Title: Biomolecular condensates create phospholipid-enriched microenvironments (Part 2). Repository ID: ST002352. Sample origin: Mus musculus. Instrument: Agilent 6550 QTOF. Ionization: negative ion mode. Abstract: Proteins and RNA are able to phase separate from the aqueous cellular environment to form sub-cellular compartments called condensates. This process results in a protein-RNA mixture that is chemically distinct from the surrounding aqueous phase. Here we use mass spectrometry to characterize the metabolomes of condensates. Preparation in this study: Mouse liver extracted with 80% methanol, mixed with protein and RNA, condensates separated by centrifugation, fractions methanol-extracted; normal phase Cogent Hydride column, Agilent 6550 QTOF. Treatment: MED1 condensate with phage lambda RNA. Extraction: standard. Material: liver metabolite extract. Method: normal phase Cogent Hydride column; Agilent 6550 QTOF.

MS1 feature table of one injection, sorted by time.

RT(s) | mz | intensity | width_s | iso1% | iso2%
178 | 262.993 | 2.6e4 | 35 | - | -
178 | 320.991 | 1.8e4 | 8 | - | -
178 | 361.021 | 1.8e4 | 17 | - | -
178 | 278.004 | 1.7e4 | 10 | - | -
178 | 362.000 | 1.7e4 | 23 | - | -
178 | 475.101 | 1.6e4 | 8 | - | -
178 | 423.008 | 1.5e4 | 9 | - | -
179 | 357.097 | 2.1e4 | 8 | - | -
179 | 188.000 | 1.9e4 | 24 | - | -
180 | 317.008 | 1.6e4 | 8 | - | -
180 | 269.999 | 1.4e4 | 7 | - | -
181 | 254.999 | 1.7e4 | 14 | - | -
182 | 127.002 | 2.3e4 | 39 | - | -
182 | 191.015 | 1.9e4 | 9 | - | -
182 | 136.892 | 1.6e4 | 11 | - | -
183 | 186.046 | 3.0e4 | 15 | - | -
183 | 302.996 | 2.6e4 | 60 | - | -
183 | 334.056 | 2.3e4 | 7 | - | -
183 | 44.997 | 1.9e4 | 12 | - | -
183 | 331.016 | 1.8e4 | 13 | - | -
184 | 387.028 | 3.3e4 | 11 | - | -
184 | 287.993 | 3.3e4 | 19 | - | -
184 | 269.984 | 2.8e4 | 8 | - | -
184 | 115.944 | 2.2e4 | 12 | - | -
185 | 325.181 | 1.5e4 | 16 | - | -
186 | 119.035 | 2.2e4 | 14 | - | -
186 | 503.092 | 2.2e4 | 7 | - | -
187 | 200.023 | 2.7e4 | 12 | - | -
189 | 185.008 | 3.5e4 | 23 | - | -
189 | 125.001 | 2.0e4 | 18 | - | -
190 | 196.905 | 2.3e4 | 27 | - | -
191 | 468.995 | 2.7e4 | 36 | - | -
192 | 473.027 | 3.2e4 | 42 | - | -
192 | 260.023 | 2.8e4 | 19 | - | -
192 | 369.007 | 2.5e4 | 34 | - | -
193 | 149.046 | 4.2e4 | 16 | - | -
197 | 223.026 | 3.2e4 | 12 | - | -
197 | 199.038 | 2.2e4 | 9 | - | -
198 | 301.006 | 4.0e4 | 16 | - | -
201 | 269.088 | 2.0e4 | 6 | - | -
